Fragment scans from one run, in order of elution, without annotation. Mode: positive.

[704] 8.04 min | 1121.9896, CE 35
666.1741 57
759.1438 31
766.2286 190
778.1102 276
791.2904 43
858.1265 85
878.0211 470
879.2833 92
886.1178 30
890.2233 406
891.2168 118
970.0718 48
990.0608 999
991.1929 276
1075.8086 33

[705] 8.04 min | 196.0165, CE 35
137.9968 999
139.0576 185
154.9408 888
172.9939 66
178.1183 169

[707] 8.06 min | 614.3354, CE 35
177.1517 183
270.2682 453
440.2515 375
452.2126 961
503.7908 254
521.5368 261
525.9562 481
535.2090 211
550.3820 412
552.6241 302
561.1174 113
571.8389 224
575.2767 609
585.8797 241
595.7532 133
596.7990 999
597.4766 61
610.9599 261

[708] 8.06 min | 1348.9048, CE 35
1275.3914 999

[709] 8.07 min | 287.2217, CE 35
161.0621 38
195.2332 30
201.1650 70
202.9367 999
215.0596 47
223.0200 62
225.0214 76
245.7716 155

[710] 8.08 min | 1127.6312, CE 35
1065.4639 172
1091.7023 668
1096.6105 999
1105.0205 399
1110.2047 202

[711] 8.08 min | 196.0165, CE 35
137.9862 990
139.0693 158
151.1702 55
151.8131 94
154.8808 999
177.0494 41
178.0600 109

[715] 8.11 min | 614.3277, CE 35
247.1651 268
375.2897 302
381.3818 159
501.4995 380
507.4942 183
554.8698 652
559.9171 115
568.0923 136
570.7842 977
572.3573 136
577.6212 845
578.7848 472
594.4946 186
596.0591 411
597.2185 999
611.2452 856

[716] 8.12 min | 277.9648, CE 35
231.1661 31
235.1987 999
237.0240 359
249.8055 35
260.0330 42

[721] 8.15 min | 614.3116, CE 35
520.1612 383
523.8178 221
552.5038 244
553.7606 372
569.0726 507
570.8262 622
574.2084 979
596.6697 208
602.2280 999
605.2906 299
610.9505 186

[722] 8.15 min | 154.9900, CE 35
113.8711 999

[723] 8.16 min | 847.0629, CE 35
445.2664 442
609.1974 510
766.9119 173
769.6055 276
800.8979 658
802.5352 999
805.1454 305
822.7794 562
828.0872 834

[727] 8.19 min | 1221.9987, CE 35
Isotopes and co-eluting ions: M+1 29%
631.9913 33
634.0287 50
766.1194 55
767.4495 41
778.1399 85
858.3344 42
878.1698 315
879.0449 44
890.1947 240
970.0658 55
978.2109 265
979.2250 42
990.2190 690
991.1696 49
1070.3132 48
1090.1152 999
1091.0588 72

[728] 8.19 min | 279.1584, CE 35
149.0099 315
166.8966 570
204.8331 999
215.1873 33
223.1018 82
233.0725 132
235.9188 79
237.7665 667
250.9601 79
251.8652 51
255.7668 96
261.0797 289

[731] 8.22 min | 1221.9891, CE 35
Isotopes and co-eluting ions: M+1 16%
646.0670 34
666.8471 32
766.6936 79
778.0789 86
878.0710 218
890.1447 45
958.2979 32
978.0902 159
979.3529 45
990.1251 416
991.1185 40
1090.1569 999
1091.3027 48

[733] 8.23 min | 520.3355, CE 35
282.1856 53
295.3136 66
366.0852 361
402.3944 142
434.0406 154
473.5044 999
475.3260 226
476.6519 167
482.6874 280
484.6597 158
488.7003 525
500.3935 498
501.9116 223
503.2125 109

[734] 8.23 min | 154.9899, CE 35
113.8432 999

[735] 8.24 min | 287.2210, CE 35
124.8541 39
201.1039 77
202.9232 999
222.9001 71
225.0088 100
240.9966 108
245.8451 210
259.1108 58
269.1778 111

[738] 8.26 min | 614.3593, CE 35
220.9829 105
355.2242 78
357.1080 66
493.7937 135
526.8589 82
534.5262 207
568.6634 176
575.9359 198
577.7486 132
579.0629 714
594.8714 190
595.8871 999
596.8469 331
599.9216 61
605.7728 181

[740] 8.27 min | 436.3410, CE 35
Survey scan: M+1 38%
391.2108 999
418.2543 52

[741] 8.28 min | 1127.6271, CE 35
1091.7928 984
1119.1863 999

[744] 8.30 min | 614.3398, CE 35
419.4166 85
449.8110 67
521.7971 192
542.6674 115
554.6262 194
570.7553 219
572.8845 749
576.7648 313
585.5876 176
596.5279 999
605.6235 222

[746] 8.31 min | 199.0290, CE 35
67.0119 75
68.9590 205
70.9106 41
72.0607 64
78.9894 99
81.0215 241
82.9494 427
85.0007 60
85.9639 117
93.0498 171
94.9221 229
96.0054 50
97.0800 426
98.0276 46
100.0755 151
107.0757 294
109.0298 43
110.1203 32
111.0821 348
114.0153 131
121.0908 190
124.0536 39
125.1206 99
128.0612 140
135.0745 81
139.1811 40
142.1773 37
153.0459 31
156.1969 40
157.9492 999
163.1455 108
180.1211 37
181.1778 137

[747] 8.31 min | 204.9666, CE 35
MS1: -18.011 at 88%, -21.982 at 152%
104.9052 54
109.0451 43
121.0631 154
123.1413 38
125.0327 48
127.0377 64
132.9215 185
138.9141 34
145.0481 143
146.9666 74
159.0013 795
161.1053 375
162.8607 366
163.9728 982
165.9834 53
168.9197 51
176.8163 293
181.8817 103
184.0200 63
187.0305 999
190.0278 348

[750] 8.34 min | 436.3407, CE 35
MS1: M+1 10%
149.0790 56
278.9616 50
390.4130 184
391.1500 999
417.8026 34

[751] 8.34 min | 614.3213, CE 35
223.1646 169
235.0814 137
344.1510 128
357.9764 264
452.0339 697
489.9742 708
511.1715 340
513.5395 332
534.3632 362
567.9406 930
572.1851 118
573.0750 866
586.3235 96
589.1230 225
593.4355 128
595.8040 999

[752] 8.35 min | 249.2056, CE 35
100.9343 39
114.9441 337
116.9872 103
172.9636 999
175.0458 91
193.0154 50
202.9875 112
207.1480 43
208.0387 75
230.9776 155

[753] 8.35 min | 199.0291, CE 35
66.9500 43
68.9926 124
70.9625 67
72.0840 80
78.9990 80
80.9496 163
83.0638 343
84.0139 40
85.0140 44
86.0096 48
93.0287 143
95.1226 138
97.0789 282
97.9934 35
99.9925 99
106.9955 230
111.0183 231
114.0638 121
121.0414 165
125.0957 84
128.0662 100
134.9992 47
142.0429 34
156.1960 60
157.8966 999
163.1284 45
181.2117 62

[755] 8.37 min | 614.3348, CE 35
502.8851 103
510.5224 266
521.5289 344
550.0312 563
555.8825 311
566.8946 446
567.7132 411
569.3449 374
570.6529 405
572.8651 190
577.5449 127
578.9030 436
583.3658 330
586.8726 575
595.7953 999
596.7125 483
597.6238 179

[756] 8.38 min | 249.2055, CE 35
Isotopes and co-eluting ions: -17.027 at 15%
100.9579 56
114.9521 282
116.9978 178
172.9977 999
174.9261 155
189.0628 31
192.9940 55
203.0696 51
207.9612 102
208.9098 55
220.9782 62
230.9731 253

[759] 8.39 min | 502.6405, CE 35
216.2462 242
245.2706 146
335.1435 325
370.9217 999
382.8283 155
394.9718 241
415.1679 265
417.0941 197
421.9443 103
427.8521 214
438.7528 187
442.2088 420
444.4430 378
456.0791 400
457.3513 152
457.9617 180
458.9418 397
461.8159 401
473.9678 111
474.8972 976
478.8172 995
481.8056 837
484.2028 855
484.8521 230
494.0347 335

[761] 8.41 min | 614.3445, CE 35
206.0620 287
331.1093 999
349.2401 337
364.0756 385
454.3339 194
503.0508 200
535.0413 215
539.9033 533
542.7256 148
547.5620 224
561.4896 640
572.7111 85
573.8562 331
578.2128 356
583.6385 301
584.3925 266
585.8875 591
587.6711 368
595.5046 426
596.9142 935
606.4241 947

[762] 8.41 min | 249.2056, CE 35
100.9580 47
114.8819 328
117.0389 99
172.9636 999
174.9055 132
193.0162 45
203.0368 116
207.9544 99
221.0271 55
228.0676 30
231.0005 136

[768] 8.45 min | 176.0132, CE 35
119.9885 37
129.8820 236
134.0866 38
134.9687 507
146.8232 39
147.9354 123
148.9066 42
153.0611 163
157.9956 999

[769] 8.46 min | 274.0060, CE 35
134.9470 66
158.8858 155
161.1975 234
171.0231 152
174.2000 117
189.1467 50
194.0429 38
202.9914 125
216.9991 89
227.2466 171
228.0936 327
229.2813 171
230.1955 244
232.1240 264
233.0161 999
241.0246 46
244.2725 207
245.9277 88
246.7815 244
251.0393 58

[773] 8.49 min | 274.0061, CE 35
142.8732 38
154.1935 55
159.1627 62
163.1717 36
172.0390 67
185.1519 50
190.1725 86
202.2136 36
211.2647 49
214.0141 153
227.2177 232
230.0511 149
232.9353 999
238.2657 44
245.8806 114
246.9716 248
252.9950 168
256.2318 485
262.2295 47

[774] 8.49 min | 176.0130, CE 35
129.9230 115
133.1198 31
134.0172 35
134.9360 513
148.0885 80
153.0981 46
155.1924 45
158.0073 999

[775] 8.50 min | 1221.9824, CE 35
766.0654 93
767.0994 34
778.0692 80
878.0730 269
890.0620 155
978.1681 169
979.0702 47
990.1736 528
991.2502 70
1069.5946 30
1090.0900 999
1090.9962 159

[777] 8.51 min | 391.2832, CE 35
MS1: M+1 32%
113.9680 54
149.0388 999
150.0430 544
166.9108 162
168.1171 54
193.0714 54
256.9084 74
271.3225 109
274.1823 53
278.7945 33
279.9780 321
302.0605 49
305.0009 71
330.3561 57
346.0165 196
348.3672 59
349.0408 121
350.7483 126
351.4192 60
357.3362 100
364.2119 143
370.6715 91
373.7080 135
374.9981 179
379.7985 109

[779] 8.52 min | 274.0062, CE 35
136.9462 47
163.1254 142
177.1002 50
184.1461 50
195.2301 44
199.0855 77
202.2067 64
203.1967 73
228.1868 112
229.0823 73
231.7664 35
232.9683 999
237.8936 37
246.1591 90
248.2895 92
253.9928 39
255.1020 204
256.0587 460
264.7625 76

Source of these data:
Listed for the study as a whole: Petroselinum crispum, blank sample
Mass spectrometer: LTQ-FT (Thermo Fisher Scientific)
Sample: treatment: cultivation shelf grown; organism: Petroselinum crispum; cultivar: Paramount; tissue: shoot
Study: LC-MS analysis of parsley
